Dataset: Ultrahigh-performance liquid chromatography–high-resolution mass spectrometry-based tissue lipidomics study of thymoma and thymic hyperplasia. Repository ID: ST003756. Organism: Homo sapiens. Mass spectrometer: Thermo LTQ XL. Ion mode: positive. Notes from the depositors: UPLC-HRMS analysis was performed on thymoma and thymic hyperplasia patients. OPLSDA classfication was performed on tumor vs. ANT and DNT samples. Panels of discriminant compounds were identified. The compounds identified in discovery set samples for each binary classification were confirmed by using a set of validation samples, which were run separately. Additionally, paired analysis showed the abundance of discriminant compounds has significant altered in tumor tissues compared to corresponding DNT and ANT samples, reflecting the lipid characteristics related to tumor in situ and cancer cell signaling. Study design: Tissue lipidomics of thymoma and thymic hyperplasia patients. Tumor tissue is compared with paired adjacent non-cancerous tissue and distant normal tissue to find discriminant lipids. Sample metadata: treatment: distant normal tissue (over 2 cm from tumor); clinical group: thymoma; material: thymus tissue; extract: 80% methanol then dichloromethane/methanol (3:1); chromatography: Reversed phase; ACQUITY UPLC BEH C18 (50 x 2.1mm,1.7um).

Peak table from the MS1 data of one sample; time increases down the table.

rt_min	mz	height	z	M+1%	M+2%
9.62	380.316	3.9e3	-	-	-
9.64	775.603	9.5e3	1	30	-
9.64	124.039	3.2e3	-	-	-
9.64	192.138	2.8e3	-	-	-
9.69	385.340	4.6e3	-	-	-
9.69	146.117	2.8e3	-	-	-
9.70	429.421	6.5e3	-	-	-
9.70	383.399	4.3e3	-	-	-
9.70	429.524	4.3e3	-	-	-
9.70	966.426	3.1e3	-	-	-
9.70	130.122	3.0e3	-	-	-
9.70	753.571	2.8e3	-	-	-
9.74	198.110	8.7e3	-	-	-
9.74	794.617	3.1e3	-	-	-
9.74	362.151	2.7e3	-	-	-
9.76	466.497	1.1e4	1	30	-
9.76	152.071	7.8e3	-	-	-
9.76	722.596	4.6e3	-	-	-
9.76	550.627	2.9e3	-	-	-
9.83	660.555	1.0e4	-	-	-
9.83	338.328	6.3e3	-	-	-
9.83	218.061	3.0e3	-	-	-
9.83	775.614	2.9e3	-	-	-
9.84	596.596	7.6e3	1	39	-
9.84	772.606	5.4e3	-	-	-
9.84	231.971	4.5e3	-	-	-
9.86	584.524	1.1e4	-	-	-
9.86	178.037	2.9e3	-	-	-
9.88	384.337	3.0e4	1	15	-
9.88	429.397	1.6e4	-	-	-
9.88	796.620	1.6e4	1	50	12
9.88	612.555	6.4e3	-	-	-
9.88	385.361	4.0e3	-	-	-
9.88	429.515	3.9e3	-	-	-
9.88	661.558	3.4e3	-	-	-
9.88	688.588	3.4e3	-	-	-
9.88	488.393	3.3e3	-	-	-
9.88	966.403	3.2e3	-	-	-
9.88	338.322	3.2e3	-	-	-
9.89	524.539	3.6e3	-	-	-
9.91	151.061	5.9e3	-	-	-
9.91	585.527	4.9e3	-	-	-
9.91	146.117	3.5e3	-	-	-
9.91	589.479	3.5e3	-	-	-
9.93	334.112	3.2e3	-	-	-
9.95	429.434	3.9e3	-	-	-
9.95	139.123	3.1e3	-	-	-
9.96	102.129	1.0e4	-	-	-
9.96	160.181	5.5e3	-	-	-
9.96	384.366	5.5e3	-	-	-
9.96	471.414	3.4e3	-	-	-
9.98	199.986	4.5e3	-	-	-
9.98	966.377	3.2e3	-	-	-
9.98	339.337	2.8e3	-	-	-
10.00	146.081	3.7e3	-	-	-
10.01	199.983	7.3e3	-	-	-
10.01	794.567	5.2e3	-	-	-
10.01	676.528	5.0e3	-	-	-
10.01	429.502	4.2e3	-	-	-
10.01	429.367	3.4e3	-	-	-
10.01	172.097	2.8e3	-	-	-
10.03	770.568	1.6e4	1	45	-
10.03	429.385	4.4e3	-	-	-
10.03	471.451	3.5e3	-	-	-
10.03	352.321	3.1e3	-	-	-
10.03	302.306	3.0e3	-	-	-
10.05	768.689	5.7e3	-	-	-
10.05	239.147	3.7e3	-	-	-
10.05	344.228	3.3e3	-	-	-
10.07	171.992	7.3e3	-	-	-
10.07	384.373	5.3e3	-	-	-
10.07	536.611	3.5e3	-	-	-
10.07	774.624	2.8e3	-	-	-
10.08	198.106	9.1e3	-	-	-
10.08	338.328	5.6e3	-	-	-
10.08	774.539	4.1e3	-	-	-
10.10	799.916	4.3e3	-	-	-
10.10	429.505	4.0e3	-	-	-
10.10	118.122	3.3e3	-	-	-
10.10	190.106	2.9e3	-	-	-
10.10	355.368	2.8e3	-	-	-
10.10	738.623	2.7e3	-	-	-
10.13	778.573	2.3e4	1	49	-
10.13	550.555	1.4e4	1	38	-
10.13	199.984	5.9e3	-	-	-
10.13	428.385	4.9e3	-	-	-
10.13	966.390	3.4e3	-	-	-
10.13	388.253	3.1e3	-	-	-
10.13	1046.793	2.9e3	-	-	-
10.13	384.309	2.8e3	-	-	-
10.15	800.614	7.7e3	1	45	-
10.15	516.424	3.0e3	-	-	-
10.17	384.316	3.5e3	-	-	-
10.17	765.642	2.8e3	-	-	-
10.18	429.396	1.0e4	-	-	-
10.18	384.365	6.9e3	-	-	-
10.18	338.333	6.0e3	-	-	-
10.18	339.338	3.7e3	-	-	-
10.20	429.417	1.0e4	-	-	-
10.20	384.331	7.7e3	-	-	-
10.20	415.389	6.4e3	-	-	-
10.20	839.634	6.2e3	-	-	-
10.20	231.116	4.9e3	-	-	-
10.20	429.367	3.8e3	-	-	-
10.24	199.986	5.6e3	-	-	-
10.25	838.630	9.9e3	-	-	-
10.25	229.199	2.9e3	-	-	-
10.27	123.091	6.3e3	-	-	-
10.27	144.081	3.0e3	-	-	-
10.29	157.133	3.7e3	-	-	-
10.29	799.921	3.4e3	-	-	-
10.29	428.389	3.3e3	-	-	-
10.29	726.542	3.3e3	-	-	-
10.29	384.375	3.1e3	-	-	-
10.29	966.374	3.0e3	-	-	-
10.29	241.599	2.8e3	-	-	-
10.31	151.062	2.8e3	-	-	-
10.32	136.062	3.7e3	-	-	-
10.34	384.371	6.4e3	-	-	-
10.34	429.385	3.9e3	-	-	-
10.34	212.149	3.2e3	-	-	-
10.34	302.305	2.8e3	-	-	-
10.36	137.107	2.9e3	-	-	-
10.36	860.566	2.9e3	-	-	-
10.37	813.630	4.1e3	-	-	-
10.37	810.609	3.8e3	-	-	-
10.39	615.495	2.5e4	1	33	-
10.39	631.469	1.7e4	1	39	-
10.39	199.983	6.5e3	-	-	-
10.41	772.620	2.5e4	1	40	13
10.41	686.208	2.8e3	-	-	-
10.44	384.336	1.3e4	1	36	-
10.44	102.126	7.3e3	-	-	-
10.44	187.047	4.1e3	-	-	-
10.44	430.419	2.9e3	-	-	-
10.46	198.109	9.4e3	-	-	-
10.46	339.332	3.7e3	-	-	-
10.46	194.118	2.9e3	-	-	-
10.48	429.396	1.1e4	1	23	-
10.48	198.124	3.2e3	-	-	-
10.48	178.159	3.2e3	-	-	-
10.48	618.465	3.0e3	-	-	-
10.50	429.393	9.0e3	1	27	-
10.50	160.181	7.0e3	-	-	-
10.50	636.532	3.8e3	-	-	-
10.51	384.372	5.3e3	-	-	-
10.51	636.575	3.8e3	-	-	-
10.53	384.324	5.4e3	-	-	-
10.53	323.176	2.8e3	-	-	-
10.55	657.484	2.2e4	1	38	-
10.55	429.367	4.1e3	-	-	-
10.55	429.491	3.8e3	-	-	-
10.55	161.107	3.8e3	-	-	-
10.55	279.094	3.8e3	-	-	-
10.56	641.510	2.5e4	1	41	-
10.56	384.337	1.2e4	-	-	-
10.56	734.578	4.4e3	-	-	-
10.56	139.058	3.4e3	-	-	-
10.58	273.254	1.1e4	-	-	-
10.58	1024.853	2.7e3	-	-	-
10.60	755.576	4.3e3	-	-	-
10.60	796.630	3.6e3	-	-	-
10.60	300.202	3.0e3	-	-	-
10.60	338.318	2.7e3	-	-	-
10.62	116.107	6.0e3	-	-	-
10.62	455.419	3.7e3	-	-	-
10.62	384.311	2.8e3	-	-	-
10.62	573.445	2.7e3	-	-	-
10.62	429.362	2.7e3	-	-	-
10.63	429.420	8.7e3	-	-	-
10.63	158.118	4.2e3	-	-	-
10.63	384.384	2.8e3	-	-	-
10.63	386.360	2.7e3	-	-	-
10.65	767.686	1.2e4	-	-	-
10.65	754.574	1.0e4	-	-	-
10.65	442.399	6.4e3	-	-	-
10.65	385.340	4.0e3	-	-	-
10.65	799.912	3.5e3	-	-	-
10.65	426.321	2.9e3	-	-	-
10.67	338.334	8.6e3	-	-	-
10.67	750.540	7.9e3	1	62	-
10.67	128.070	4.4e3	-	-	-
10.67	429.483	4.3e3	-	-	-
10.67	314.269	2.9e3	-	-	-
10.67	630.418	2.8e3	-	-	-
10.67	800.614	2.8e3	-	-	-
10.68	785.661	4.9e3	-	-	-
10.68	186.149	4.7e3	-	-	-
10.68	338.324	4.3e3	-	-	-
10.68	844.527	3.2e3	-	-	-
10.70	566.550	2.1e4	1	27	-
10.70	789.669	6.0e3	-	-	-
10.70	273.494	3.7e3	-	-	-
10.70	611.607	3.4e3	-	-	-
10.70	137.107	2.7e3	-	-	-
10.72	384.328	6.5e3	-	-	-
10.72	385.359	5.1e3	-	-	-
10.72	428.391	3.6e3	-	-	-
10.72	430.398	3.4e3	-	-	-
10.72	765.608	2.8e3	-	-	-
10.73	384.378	3.3e3	-	-	-
10.73	966.315	3.1e3	-	-	-
10.75	199.984	5.5e3	-	-	-
10.75	429.436	3.2e3	-	-	-
10.77	758.604	4.1e3	-	-	-
10.77	105.069	3.3e3	-	-	-
10.77	339.336	3.3e3	-	-	-
10.77	486.470	2.8e3	-	-	-
10.79	209.154	5.9e3	-	-	-
10.79	161.107	3.9e3	-	-	-
10.80	429.471	3.3e3	-	-	-
10.80	168.016	2.7e3	-	-	-
10.82	384.369	4.1e3	-	-	-
10.82	333.334	3.5e3	-	-	-
10.84	767.699	3.2e3	-	-	-
10.85	199.978	4.6e3	-	-	-
10.87	796.583	8.9e3	1	53	-
10.87	744.599	3.4e3	-	-	-
10.87	380.316	2.9e3	-	-	-
10.89	287.074	3.2e3	-	-	-
10.91	231.117	5.7e3	-	-	-
10.91	799.912	3.4e3	-	-	-
10.92	199.980	6.1e3	-	-	-
10.92	788.551	3.6e3	-	-	-
10.94	158.118	3.4e3	-	-	-
10.94	393.290	3.3e3	-	-	-
10.94	761.596	3.2e3	-	-	-
10.94	137.107	2.8e3	-	-	-
10.96	384.337	1.4e4	1	40	-
10.96	788.594	9.3e3	-	-	-
10.96	429.458	4.2e3	-	-	-
10.96	428.392	3.1e3	-	-	-
10.96	630.418	3.0e3	-	-	-
10.96	710.518	3.0e3	-	-	-
10.96	637.622	2.8e3	-	-	-
10.97	592.565	1.5e4	1	47	-
10.97	199.982	6.0e3	-	-	-
10.97	338.323	3.2e3	-	-	-
10.97	334.112	3.2e3	-	-	-
10.97	384.401	3.0e3	-	-	-
10.97	218.061	2.9e3	-	-	-
10.99	384.371	5.3e3	-	-	-
11.01	384.312	3.5e3	-	-	-
11.01	429.431	3.5e3	-	-	-
11.03	338.336	4.3e3	-	-	-
11.04	384.356	1.7e4	1	29	-
11.04	429.417	1.5e4	-	-	-
11.04	789.645	6.0e3	-	-	-
11.04	789.678	2.9e3	-	-	-
11.06	429.464	4.3e3	-	-	-
11.06	429.378	4.2e3	-	-	-
11.06	811.600	3.6e3	-	-	-
11.09	338.333	6.2e3	-	-	-
11.09	113.071	4.1e3	-	-	-
11.09	139.123	3.9e3	-	-	-
11.09	139.058	3.2e3	-	-	-
11.11	199.983	6.1e3	-	-	-
11.11	129.102	4.4e3	-	-	-
11.11	799.921	3.1e3	-	-	-
11.11	274.018	3.0e3	-	-	-
11.11	638.580	3.0e3	-	-	-
11.13	790.558	4.9e3	-	-	-
11.15	198.110	9.5e3	-	-	-
11.15	788.658	5.5e3	-	-	-
11.15	115.086	3.8e3	-	-	-
11.15	638.560	3.6e3	-	-	-
11.15	121.120	3.1e3	-	-	-
11.16	429.396	1.1e4	1	34	-
11.16	338.327	5.0e3	-	-	-
11.16	789.664	4.5e3	-	-	-
11.16	384.317	3.2e3	-	-	-
11.16	151.062	3.0e3	-	-	-
11.18	272.938	2.8e3	-	-	-
11.20	779.576	3.8e3	-	-	-
11.20	186.149	3.2e3	-	-	-
11.20	384.313	3.1e3	-	-	-
11.21	384.364	4.8e3	-	-	-
11.21	157.134	3.8e3	-	-	-
11.21	339.333	3.7e3	-	-	-
11.21	863.852	3.5e3	-	-	-
11.21	384.382	3.4e3	-	-	-
11.23	685.203	3.5e3	-	-	-
11.27	384.333	9.3e3	-	-	-
11.27	161.071	3.4e3	-	-	-
11.28	429.450	4.1e3	-	-	-
11.30	814.631	2.0e4	-	-	-
11.30	178.037	3.3e3	-	-	-
11.30	338.319	3.0e3	-	-	-
11.32	160.181	4.9e3	-	-	-
11.34	791.562	3.6e3	-	-	-
11.35	199.974	4.8e3	-	-	-
11.35	728.576	4.3e3	-	-	-
11.37	384.321	4.0e3	-	-	-
11.37	384.385	3.4e3	-	-	-
11.37	966.259	3.0e3	-	-	-
11.37	384.311	2.8e3	-	-	-
11.39	754.573	1.5e4	1	44	13
11.40	384.335	1.5e4	1	30	-
11.40	799.917	3.5e3	-	-	-
11.40	431.383	2.9e3	-	-	-
11.42	429.417	1.1e4	-	-	-
11.42	408.336	3.3e3	-	-	-
11.44	710.516	3.0e3	-	-	-
11.44	114.055	2.7e3	-	-	-
11.46	385.359	4.0e3	-	-	-
11.49	160.181	5.2e3	-	-	-
11.49	338.327	5.0e3	-	-	-
11.49	429.456	4.0e3	-	-	-
11.49	598.576	3.4e3	-	-	-
11.51	236.113	4.6e3	-	-	-
11.53	280.264	3.4e3	-	-	-
11.54	199.983	5.6e3	-	-	-
11.54	565.565	3.7e3	-	-	-
11.56	384.337	1.5e4	-	-	-
11.56	815.634	9.7e3	1	36	-
11.56	384.331	6.9e3	-	-	-
11.56	384.366	4.0e3	-	-	-
11.58	346.906	3.0e3	-	-	-
11.59	429.448	3.8e3	-	-	-
11.59	142.026	3.8e3	-	-	-
11.63	338.333	5.7e3	-	-	-
11.63	151.061	5.4e3	-	-	-
11.63	296.259	2.9e3	-	-	-
11.65	716.558	5.6e3	1	38	-
11.66	429.369	4.1e3	-	-	-
11.66	772.584	3.0e3	-	-	-
11.68	125.986	3.5e4	-	-	-
11.68	385.362	4.0e3	-	-	-
11.68	355.368	2.8e3	-	-	-
11.70	429.395	9.1e3	-	-	-
11.70	610.183	3.2e3	-	-	-
11.72	322.238	2.7e3	-	-	-
11.73	384.356	1.8e4	-	-	-
11.73	787.613	3.8e3	-	-	-
11.73	339.335	2.9e3	-	-	-
11.75	213.005	4.3e3	-	-	-
11.75	768.550	3.7e3	-	-	-
11.77	273.494	3.7e3	-	-	-
11.77	152.947	2.9e3	-	-	-
11.79	384.365	6.2e3	-	-	-
11.79	966.204	3.2e3	-	-	-
11.80	199.980	6.2e3	-	-	-
11.80	385.343	3.7e3	-	-	-
11.80	181.101	2.8e3	-	-	-
11.82	198.110	8.4e3	-	-	-
11.82	195.123	6.4e3	-	-	-
11.82	786.666	3.8e3	-	-	-
11.82	146.117	3.1e3	-	-	-
11.86	788.641	3.4e3	-	-	-
11.93	429.419	9.4e3	-	-	-
11.93	429.367	4.0e3	-	-	-
11.93	384.379	2.9e3	-	-	-
11.96	429.429	4.9e3	-	-	-
11.96	232.049	3.1e3	-	-	-
11.98	385.340	4.2e3	-	-	-
11.98	393.290	3.9e3	-	-	-
11.99	138.091	4.5e3	-	-	-
12.01	142.027	3.2e3	-	-	-
12.03	102.126	8.2e3	-	-	-
12.03	429.366	3.4e3	-	-	-
12.05	429.386	5.3e3	-	-	-
12.06	966.230	2.8e3	-	-	-
12.08	152.071	9.7e3	-	-	-
12.08	199.981	5.4e3	-	-	-
12.08	428.392	2.8e3	-	-	-
12.10	109.076	1.1e4	-	-	-
12.10	429.419	1.0e4	-	-	-
12.10	199.983	5.6e3	-	-	-
12.10	270.207	4.0e3	-	-	-
12.12	136.061	3.5e3	-	-	-
12.12	301.141	3.0e3	-	-	-
12.15	166.086	4.8e3	-	-	-
12.15	761.653	3.2e3	-	-	-
12.15	526.394	3.1e3	-	-	-
12.15	384.310	3.1e3	-	-	-
12.17	129.102	3.8e3	-	-	-
12.17	385.343	3.7e3	-	-	-
12.19	113.107	2.6e4	-	-	-
12.19	111.091	1.8e4	-	-	-
12.19	115.123	1.5e4	-	-	-
12.19	111.055	4.2e3	-	-	-
12.21	429.377	3.3e3	-	-	-
12.22	161.071	4.9e3	-	-	-
12.22	338.319	3.0e3	-	-	-
12.22	232.050	2.9e3	-	-	-
12.24	761.219	1.1e4	-	-	-
12.24	199.988	5.2e3	-	-	-
12.26	780.589	1.3e4	-	-	-
12.28	338.331	6.3e3	-	-	-
12.28	384.387	2.8e3	-	-	-
12.29	762.215	5.7e3	-	-	-
12.29	100.112	5.6e3	-	-	-
12.29	429.438	5.0e3	-	-	-
12.31	198.107	8.3e3	-	-	-
12.31	259.966	5.1e3	-	-	-
12.31	762.225	3.8e3	-	-	-
12.31	786.252	2.7e3	-	-	-
12.33	781.592	6.6e3	-	-	-
12.33	312.363	2.9e3	-	-	-
12.33	787.604	2.7e3	-	-	-
